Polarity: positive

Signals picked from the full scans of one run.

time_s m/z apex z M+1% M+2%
240 291.173 4.6e1 - - -
240 112.015 1.2e1 - - -
240 582.137 4.4e1 - - -
241 337.054 5.1e1 - - -
241 207.133 2.4e1 - - -
242 130.966 4.5e1 - - -
242 186.952 2.9e1 - - -
242 227.163 2.1e1 - - -
243 154.988 1.2e1 - - -
244 664.061 3.6e1 - - -
244 111.017 2.9e1 - - -
244 445.111 1.6e1 - - -
244 117.935 1.5e1 - - -
244 445.101 1.1e1 - - -
245 956.125 6.2e1 - - -
245 434.009 6.6e1 - - -
246 728.178 5.3e1 - - -
246 439.000 2.5e1 - - -
246 678.137 1.7e1 - - -
246 112.011 1.2e1 - - -
247 612.158 3.6e1 - - -
247 841.071 2.5e1 - - -
247 465.086 1.4e1 - - -
249 186.958 2.3e1 - - -
249 902.098 9.8e0 - - -
250 664.072 6.5e1 - - -
250 592.104 6.1e1 - - -
250 330.546 3.9e1 - - -
250 956.121 2.3e1 - - -
250 618.563 2.1e1 - - -
250 1184.229 5.7e1 - - -
250 1694.417 5.3e1 - - -
250 665.061 4.6e1 - - -
250 591.601 3.7e1 - - -
250 616.079 1.1e1 - - -
250 531.567 1.1e1 - - -
251 591.613 3.6e1 - - -
251 310.029 1.7e1 - - -
251 659.076 2.1e1 - - -
253 145.927 1.4e1 - - -
253 611.158 4.5e1 - - -
255 100.507 1.0e1 - - -
255 114.970 1.1e1 - - -
256 130.965 4.4e1 - - -
257 1838.390 2.4e1 - - -
257 946.156 1.6e1 - - -
258 650.078 5.8e1 - - -
258 529.041 4.0e1 - - -
258 648.566 2.1e1 - - -
258 115.959 1.1e1 - - -
258 597.939 3.4e1 - - -
258 601.353 1.6e1 - - -
258 450.227 1.0e1 - - -
259 552.306 3.3e1 - - -
260 787.206 1.8e1 - - -
260 540.186 1.0e1 - - -
261 130.967 5.3e1 - - -
261 128.950 4.7e1 - - -
261 157.998 1.7e1 - - -
262 742.189 1.2e1 - - -
263 611.160 3.7e1 - - -
263 597.175 3.7e1 - - -
263 186.954 2.7e1 - - -
263 110.018 1.0e1 - - -
264 197.078 4.8e1 - - -
264 105.032 3.7e1 - - -
264 484.226 2.2e1 - - -
264 577.159 2.0e1 - - -
265 790.862 2.1e1 - - -
265 612.154 1.4e1 - - -
265 840.108 3.0e1 - - -
265 720.103 1.9e1 - - -
266 819.188 4.0e1 - - -
266 1249.342 2.6e1 - - -
266 518.225 1.6e1 - - -
266 677.079 1.4e1 - - -
267 579.157 4.3e1 - - -
269 580.167 2.5e1 - - -
269 145.929 1.5e1 - - -
269 169.977 1.2e1 - - -
269 611.154 2.7e1 - - -
269 171.992 1.1e1 - - -
271 536.236 3.0e1 - - -
271 114.972 1.1e1 - - -
271 741.181 1.7e1 - - -
271 112.960 1.5e1 - - -
272 801.205 4.8e1 - - -
272 593.137 3.3e1 - - -
272 596.166 5.6e1 - - -
272 579.170 3.5e1 - - -
272 715.130 3.3e1 - - -
273 611.144 2.1e1 - - -
273 423.122 2.0e1 - - -
274 184.963 1.0e1 - - -
274 113.964 5.4e1 - - -
274 111.015 3.4e1 - - -
274 157.997 1.4e1 - - -
275 186.956 3.5e1 - - -
276 609.167 4.1e1 - - -
277 113.961 6.6e1 1 14 16
277 112.013 1.8e1 - - -
278 342.215 3.4e1 - - -
278 356.221 3.2e1 - - -
278 363.136 2.6e1 - - -
278 461.769 1.7e1 - - -
279 163.133 5.6e1 - - -
279 112.010 1.1e1 - - -
279 560.169 1.1e1 - - -
279 625.174 4.2e1 - - -
279 670.165 2.1e1 - - -
279 671.184 1.6e1 - - -
280 340.126 1.9e1 - - -
280 145.927 1.7e1 - - -
280 401.131 1.4e1 - - -
280 313.092 1.2e1 - - -
280 111.976 1.2e1 - - -
280 137.058 3.7e1 - - -
281 787.206 6.2e1 - - -
281 141.956 3.6e1 - - -
281 789.177 1.3e1 - - -
282 667.188 1.5e1 - - -
283 115.968 1.2e1 - - -
283 113.961 5.1e1 - - -
283 596.166 2.6e1 - - -
284 141.961 3.9e1 - - -
284 557.130 1.5e1 - - -
285 130.965 5.3e1 - - -
285 831.228 2.8e1 - - -
285 110.012 1.3e1 - - -
285 735.890 1.0e1 - - -
286 115.962 1.4e1 - - -
286 111.016 3.7e1 - - -
287 801.225 5.6e1 - - -
287 156.966 1.4e1 - - -
287 321.062 3.5e1 - - -
287 111.981 1.7e1 - - -
288 577.148 4.8e1 1 36 -
289 186.958 3.5e1 - - -
289 207.060 2.0e1 - - -
289 463.125 1.9e1 - - -
290 114.974 1.2e1 - - -
290 758.678 1.6e1 - - -
290 110.017 1.0e1 - - -
291 854.130 5.1e1 - - -
291 500.252 4.1e1 - - -
291 1655.338 2.1e1 - - -
291 855.125 5.8e1 - - -
291 802.806 3.0e1 - - -
291 839.603 1.1e1 - - -
292 763.175 6.5e1 1 28 -
292 147.046 5.1e1 - - -
292 804.633 2.3e1 - - -
292 1625.329 3.3e1 - - -
292 782.663 2.2e1 - - -
293 795.128 5.9e1 - - -
293 1594.296 4.9e1 - - -
293 797.654 4.3e1 2 82 -
293 1572.402 2.9e1 - - -
293 914.103 2.1e1 - - -
293 414.055 1.6e1 - - -
293 1595.326 4.9e1 - - -
293 809.158 3.6e1 - - -
293 797.145 1.6e1 - - -
293 825.618 1.1e1 - - -
294 773.733 6.2e1 - - -
294 648.073 4.3e1 - - -
294 1256.218 1.1e1 - - -
294 595.160 4.9e1 - - -
294 100.504 1.5e1 - - -
295 509.123 5.7e1 - - -
296 186.958 3.4e1 - - -
296 301.071 4.9e1 - - -
296 595.165 4.8e1 - - -
296 159.964 1.0e1 - - -
297 717.198 1.9e1 - - -
297 251.181 9.7e0 - - -
297 141.955 3.5e1 - - -
298 581.134 2.1e1 - - -
298 495.136 1.3e1 - - -
298 579.166 3.9e1 - - -
298 567.175 3.8e1 - - -
298 110.014 1.6e1 - - -
298 156.964 1.3e1 - - -
299 169.972 1.2e1 - - -
300 347.078 5.6e1 - - -
300 171.985 1.1e1 - - -
301 624.278 4.2e1 - - -
302 141.955 2.9e1 - - -
302 595.170 4.8e1 - - -
302 738.109 2.4e1 - - -
302 661.176 2.4e1 - - -
302 594.263 1.9e1 - - -
302 114.965 1.0e1 - - -
303 237.113 1.7e1 - - -
303 112.958 1.3e1 - - -
303 156.964 1.0e1 - - -
303 655.173 6.0e1 - - -
304 186.953 3.5e1 - - -
305 347.072 5.3e1 - - -
305 611.160 1.0e1 - - -
